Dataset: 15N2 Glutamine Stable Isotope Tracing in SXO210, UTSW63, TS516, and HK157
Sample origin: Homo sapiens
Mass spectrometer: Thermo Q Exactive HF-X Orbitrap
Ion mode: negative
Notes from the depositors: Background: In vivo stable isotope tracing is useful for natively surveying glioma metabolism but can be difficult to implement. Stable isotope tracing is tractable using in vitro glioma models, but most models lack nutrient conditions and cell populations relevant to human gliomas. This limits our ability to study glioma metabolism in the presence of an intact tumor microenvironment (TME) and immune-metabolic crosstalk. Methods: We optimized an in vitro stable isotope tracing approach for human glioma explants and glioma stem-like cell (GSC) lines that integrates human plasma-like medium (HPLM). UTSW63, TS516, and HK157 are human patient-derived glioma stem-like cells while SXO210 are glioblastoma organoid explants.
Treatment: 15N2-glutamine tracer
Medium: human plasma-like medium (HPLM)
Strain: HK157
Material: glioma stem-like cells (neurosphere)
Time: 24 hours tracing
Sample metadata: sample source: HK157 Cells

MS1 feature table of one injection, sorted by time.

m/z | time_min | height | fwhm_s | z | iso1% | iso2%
139.007 | 13.63 | 5.4e4 | 64 | - | - | -
96.977 | 13.63 | 3.7e4 | 25 | - | - | -
217.029 | 13.65 | 2.1e5 | 91 | - | - | -
238.891 | 13.65 | 1.7e5 | 12 | - | - | -
292.904 | 13.65 | 5.8e4 | 79 | - | - | -
330.929 | 13.65 | 3.7e4 | 158 | - | - | -
101.062 | 13.67 | 7.6e4 | 8 | - | - | -
179.009 | 13.67 | 4.0e4 | 46 | - | - | -
194.956 | 13.73 | 3.9e4 | 42 | - | - | -
122.024 | 13.76 | 7.7e4 | 88 | - | - | -
76.970 | 13.78 | 1.1e5 | 50 | - | - | -
209.934 | 13.80 | 5.5e4 | 81 | - | - | -
162.982 | 13.82 | 4.0e4 | 79 | - | - | -
119.011 | 13.84 | 3.8e4 | 14 | - | - | -
372.878 | 13.84 | 3.8e4 | 140 | - | - | -
194.909 | 13.86 | 5.2e4 | 33 | - | - | -
212.075 | 13.86 | 4.6e4 | 25 | - | - | -
390.888 | 13.86 | 3.9e4 | 34 | - | - | -
384.985 | 13.88 | 5.0e4 | 19 | - | - | -
305.023 | 13.88 | 4.2e4 | 104 | - | - | -
263.035 | 13.90 | 7.0e4 | 99 | - | - | -
430.860 | 13.90 | 6.8e4 | 85 | - | - | -
224.850 | 13.90 | 4.8e4 | 7 | - | - | -
157.061 | 13.90 | 3.6e4 | 79 | - | - | -
151.061 | 13.92 | 8.8e4 | 273 | - | - | -
238.993 | 13.92 | 5.5e4 | 97 | - | - | -
156.991 | 13.94 | 6.9e5 | 46 | - | - | -
169.098 | 13.94 | 3.9e4 | 53 | - | - | -
119.036 | 13.96 | 4.4e4 | 14 | - | - | -
310.914 | 13.98 | 2.6e5 | 159 | - | - | -
407.901 | 13.98 | 2.6e5 | 132 | - | - | -
410.928 | 13.98 | 7.3e4 | 78 | - | - | -
292.958 | 14.00 | 2.2e5 | 140 | - | - | -
438.899 | 14.00 | 7.2e4 | 103 | - | - | -
119.059 | 14.00 | 5.4e4 | 56 | - | - | -
109.040 | 14.00 | 4.7e4 | 53 | - | - | -
412.862 | 14.02 | 6.8e4 | 97 | - | - | -
494.865 | 14.02 | 5.0e4 | 69 | - | - | -
332.950 | 14.02 | 4.9e4 | 129 | - | - | -
236.105 | 14.02 | 3.8e4 | 72 | - | - | -
534.887 | 14.04 | 3.9e4 | 163 | - | - | -
214.926 | 14.10 | 4.0e4 | 78 | - | - | -
572.843 | 14.12 | 1.0e5 | 96 | - | - | -
124.040 | 14.12 | 8.4e4 | 104 | - | - | -
115.003 | 14.12 | 3.5e4 | 34 | - | - | -
208.934 | 14.13 | 4.6e5 | 127 | - | - | -
168.949 | 14.13 | 8.6e4 | 12 | - | - | -
288.909 | 14.13 | 5.5e4 | 23 | - | - | -
94.993 | 14.15 | 5.2e5 | 135 | - | - | -
385.114 | 14.15 | 5.8e4 | 47 | - | - | -
488.905 | 14.15 | 4.7e4 | 68 | - | - | -
138.007 | 14.15 | 3.5e4 | 23 | - | - | -
120.972 | 14.17 | 6.9e4 | 34 | - | - | -
588.817 | 14.19 | 5.0e4 | 76 | - | - | -
378.932 | 14.19 | 3.6e4 | 95 | - | - | -
250.947 | 14.21 | 5.5e5 | 161 | - | - | -
99.006 | 14.21 | 5.3e5 | 7 | - | - | -
164.011 | 14.21 | 6.0e4 | 52 | - | - | -
309.170 | 14.23 | 4.7e4 | 118 | - | - | -
196.904 | 14.23 | 4.1e4 | 28 | - | - | -
352.883 | 14.25 | 3.5e4 | 36 | - | - | -
550.861 | 14.27 | 6.2e4 | 95 | - | - | -
256.991 | 14.33 | 3.2e5 | 154 | - | - | -
408.906 | 14.33 | 4.0e4 | 49 | - | - | -
237.091 | 14.33 | 3.7e4 | 77 | - | - | -
311.914 | 14.35 | 5.6e4 | 27 | - | - | -
294.993 | 14.35 | 3.8e4 | 61 | - | - | -
217.029 | 14.37 | 1.6e5 | 5 | - | - | -
196.970 | 14.37 | 1.1e5 | 105 | - | - | -
389.891 | 14.37 | 7.0e4 | 92 | - | - | -
234.921 | 14.37 | 3.8e4 | 12 | - | - | -
434.928 | 14.39 | 6.0e4 | 54 | - | - | -
194.910 | 14.39 | 4.9e4 | 11 | - | - | -
252.944 | 14.39 | 4.7e4 | 28 | - | - | -
566.840 | 14.39 | 4.1e4 | 51 | - | - | -
154.959 | 14.41 | 2.1e5 | 127 | - | - | -
141.048 | 14.41 | 4.6e4 | 54 | - | - | -
105.019 | 14.41 | 3.6e4 | 9 | - | - | -
172.970 | 14.43 | 4.1e5 | 135 | - | - | -
526.848 | 14.43 | 5.6e4 | 36 | - | - | -
119.059 | 14.43 | 4.3e4 | 55 | - | - | -
216.036 | 14.43 | 4.3e4 | 99 | - | - | -
119.037 | 14.43 | 3.9e4 | 9 | - | - | -
352.925 | 14.45 | 1.3e5 | 132 | - | - | -
370.935 | 14.45 | 8.0e4 | 76 | - | - | -
274.947 | 14.45 | 6.3e4 | 125 | - | - | -
214.981 | 14.47 | 4.3e5 | 140 | - | - | -
217.029 | 14.47 | 1.6e5 | 7 | - | - | -
299.002 | 14.49 | 6.7e4 | 39 | - | - | -
293.957 | 14.49 | 3.7e4 | 37 | - | - | -
237.124 | 14.49 | 3.5e4 | 104 | - | - | -
448.871 | 14.51 | 4.8e4 | 69 | - | - | -
334.969 | 14.51 | 4.6e4 | 58 | - | - | -
168.949 | 14.59 | 3.9e5 | 10 | - | - | -
84.009 | 14.63 | 4.0e4 | 8 | - | - | -
168.983 | 14.65 | 3.6e5 | 7 | - | - | -
168.977 | 14.65 | 1.7e5 | 5 | - | - | -
111.006 | 14.75 | 5.9e4 | 10 | - | - | -
77.633 | 14.75 | 3.9e4 | 42 | - | - | -
115.076 | 14.77 | 8.3e4 | 10 | - | - | -
172.957 | 14.79 | 5.2e4 | 12 | - | - | -
198.056 | 14.79 | 4.5e4 | 14 | - | - | -
76.988 | 14.81 | 2.7e5 | 7 | - | - | -
168.977 | 14.81 | 2.6e5 | 12 | - | - | -
385.105 | 14.81 | 2.5e5 | 20 | - | - | -
402.084 | 14.81 | 1.4e5 | 6 | - | - | -
224.848 | 14.81 | 1.3e5 | 14 | - | - | -
80.917 | 14.81 | 1.1e5 | 10 | - | - | -
346.974 | 14.81 | 8.5e4 | 18 | - | - | -
84.009 | 14.81 | 6.2e4 | 7 | - | - | -
164.065 | 14.81 | 4.1e4 | 10 | - | - | -
384.931 | 14.83 | 1.8e5 | 18 | - | - | -
168.976 | 14.93 | 2.1e5 | 6 | - | - | -
384.927 | 14.95 | 1.6e5 | 14 | - | - | -
221.049 | 14.97 | 4.7e4 | 12 | - | - | -
240.059 | 14.99 | 5.5e5 | 8 | - | - | -
196.059 | 14.99 | 5.1e5 | 22 | - | - | -
196.984 | 14.99 | 5.0e5 | 9 | - | - | -
96.245 | 14.99 | 2.7e5 | 19 | - | - | -
246.981 | 14.99 | 2.6e5 | 8 | - | - | -
237.080 | 14.99 | 2.4e5 | 7 | - | - | -
224.849 | 14.99 | 1.9e5 | 20 | - | - | -
80.917 | 14.99 | 1.4e5 | 9 | - | - | -
362.969 | 14.99 | 1.4e5 | 27 | - | - | -
121.066 | 14.99 | 5.5e4 | 9 | - | - | -
300.890 | 14.99 | 5.5e4 | 29 | - | - | -
96.244 | 15.01 | 4.3e5 | 20 | - | - | -
224.028 | 15.01 | 4.2e5 | 9 | - | - | -
165.040 | 15.01 | 3.5e5 | 11 | - | - | -
224.848 | 15.01 | 2.0e5 | 9 | - | - | -
91.022 | 15.01 | 1.9e5 | 28 | - | - | -
400.966 | 15.01 | 1.8e5 | 8 | - | - | -
270.078 | 15.01 | 1.3e5 | 14 | - | - | -
297.047 | 15.01 | 1.3e5 | 7 | - | - | -
149.009 | 15.01 | 8.8e4 | 6 | - | - | -
334.974 | 15.01 | 7.6e4 | 13 | - | - | -
169.566 | 15.01 | 7.1e4 | 6 | - | - | -
146.987 | 15.01 | 6.9e4 | 29 | - | - | -
157.123 | 15.01 | 6.5e4 | 7 | - | - | -
383.000 | 15.01 | 6.1e4 | 7 | - | - | -
184.984 | 15.01 | 6.0e4 | 12 | - | - | -
386.957 | 15.01 | 6.0e4 | 7 | - | - | -
383.933 | 15.01 | 5.5e4 | 15 | - | - | -
116.997 | 15.01 | 5.4e4 | 14 | - | - | -
93.018 | 15.01 | 4.9e4 | 7 | - | - | -
168.687 | 15.01 | 4.8e4 | 8 | - | - | -
313.078 | 15.03 | 1.7e5 | 11 | - | - | -
168.415 | 15.03 | 5.5e4 | 7 | - | - | -
77.588 | 15.03 | 4.3e4 | 27 | - | - | -
77.576 | 15.03 | 3.8e4 | 22 | - | - | -
76.988 | 15.05 | 3.8e5 | 8 | - | - | -
384.917 | 15.05 | 9.8e4 | 16 | 3 | 77 | -
84.009 | 15.05 | 8.6e4 | 11 | - | - | -
78.919 | 15.05 | 8.6e4 | 26 | - | - | -
73.017 | 15.05 | 8.5e4 | 20 | - | - | -
75.962 | 15.05 | 8.5e4 | 16 | - | - | -
197.058 | 15.05 | 6.0e4 | 21 | - | - | -
385.106 | 15.07 | 3.7e5 | 8 | - | - | -
92.011 | 15.09 | 2.4e5 | 13 | - | - | -
384.997 | 15.09 | 2.0e5 | 19 | - | - | -
85.004 | 15.09 | 5.8e4 | 13 | - | - | -
74.025 | 15.09 | 5.4e4 | 13 | - | - | -
168.972 | 15.11 | 1.3e5 | 7 | - | - | -
155.001 | 15.15 | 3.2e5 | 9 | - | - | -
234.984 | 15.15 | 8.1e4 | 7 | - | - | -
149.009 | 15.15 | 3.8e4 | 15 | - | - | -
234.986 | 15.16 | 7.5e4 | 8 | - | - | -
168.978 | 15.18 | 2.9e5 | 6 | - | - | -
83.025 | 15.18 | 9.4e4 | 17 | - | - | -
385.832 | 15.20 | 6.3e4 | 14 | - | - | -
384.828 | 15.28 | 7.6e5 | 9 | - | - | -
106.041 | 15.28 | 5.0e4 | 13 | - | - | -
96.960 | 15.30 | 4.0e4 | 7 | - | - | -
168.984 | 15.36 | 5.9e5 | 16 | - | - | -
94.963 | 15.38 | 6.4e4 | 19 | - | - | -
165.986 | 15.45 | 3.7e5 | 6 | - | - | -
384.932 | 15.45 | 2.5e5 | 8 | - | - | -
165.040 | 15.45 | 2.5e5 | 10 | - | - | -
385.007 | 15.45 | 1.8e5 | 10 | - | - | -
196.984 | 15.45 | 1.8e5 | 9 | - | - | -
385.016 | 15.45 | 1.8e5 | 9 | - | - | -
224.028 | 15.45 | 1.4e5 | 7 | - | - | -
240.059 | 15.45 | 1.4e5 | 7 | - | - | -
164.061 | 15.45 | 1.3e5 | 14 | - | - | -
92.011 | 15.45 | 1.3e5 | 5 | - | - | -
84.009 | 15.45 | 1.2e5 | 5 | - | - | -
241.056 | 15.45 | 1.2e5 | 6 | - | - | -
76.988 | 15.45 | 1.1e5 | 6 | - | - | -
196.059 | 15.45 | 1.1e5 | 6 | - | - | -
246.981 | 15.45 | 9.7e4 | 8 | - | - | -
87.009 | 15.45 | 9.7e4 | 14 | - | - | -
362.969 | 15.45 | 7.8e4 | 5 | - | - | -
241.039 | 15.45 | 7.7e4 | 10 | - | - | -
234.914 | 15.45 | 7.4e4 | 16 | - | - | -
156.001 | 15.45 | 6.5e4 | 15 | - | - | -
168.687 | 15.45 | 4.7e4 | 12 | - | - | -
131.089 | 15.45 | 4.1e4 | 13 | - | - | -
72.993 | 15.45 | 3.8e4 | 31 | - | - | -
385.011 | 15.47 | 2.2e5 | 12 | - | - | -
92.025 | 15.47 | 1.2e5 | 6 | - | - | -
